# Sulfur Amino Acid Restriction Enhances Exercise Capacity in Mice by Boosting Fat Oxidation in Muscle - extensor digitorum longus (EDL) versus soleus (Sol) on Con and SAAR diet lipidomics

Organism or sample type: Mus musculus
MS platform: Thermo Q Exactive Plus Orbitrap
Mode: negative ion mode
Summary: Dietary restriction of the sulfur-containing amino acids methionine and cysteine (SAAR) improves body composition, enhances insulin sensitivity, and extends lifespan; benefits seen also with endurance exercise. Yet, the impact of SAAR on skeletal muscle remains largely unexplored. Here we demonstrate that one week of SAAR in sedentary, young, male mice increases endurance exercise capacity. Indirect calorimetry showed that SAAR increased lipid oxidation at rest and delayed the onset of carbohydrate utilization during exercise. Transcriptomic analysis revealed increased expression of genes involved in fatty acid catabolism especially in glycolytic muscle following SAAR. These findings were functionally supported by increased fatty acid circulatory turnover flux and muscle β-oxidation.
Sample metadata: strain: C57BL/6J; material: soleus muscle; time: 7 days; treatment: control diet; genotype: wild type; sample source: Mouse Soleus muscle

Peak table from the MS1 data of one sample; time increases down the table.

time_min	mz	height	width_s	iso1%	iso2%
20.35	725.643	1.4e5	61	-	-
20.35	477.234	1.1e5	71	-	-
20.38	549.327	1.1e5	67	-	-
20.38	495.442	1.1e5	50	-	-
20.40	449.293	2.2e5	71	-	-
20.45	340.212	1.2e5	33	-	-
20.49	699.619	4.2e5	15	-	-
20.52	969.814	2.0e5	10	63	-
20.54	990.628	3.4e5	13	60	-
20.54	789.691	3.0e5	7	50	-
20.56	633.656	4.3e5	14	-	-
20.56	908.756	1.6e5	8	-	-
20.59	972.788	5.0e5	13	63	24
20.63	634.659	2.1e5	14	-	-
20.63	907.753	2.0e5	11	-	-
20.63	988.927	1.1e5	7	-	-
20.66	933.768	3.1e5	13	92	63
20.66	671.562	1.7e5	7	-	-
20.68	971.784	2.0e5	14	-	-
20.68	960.787	1.4e5	10	66	-
20.70	699.605	3.2e5	7	-	-
20.73	298.943	1.1e5	11	-	-
20.75	895.753	6.9e5	10	75	43
20.75	760.298	1.2e5	6	-	-
20.75	255.364	1.0e5	15	-	-
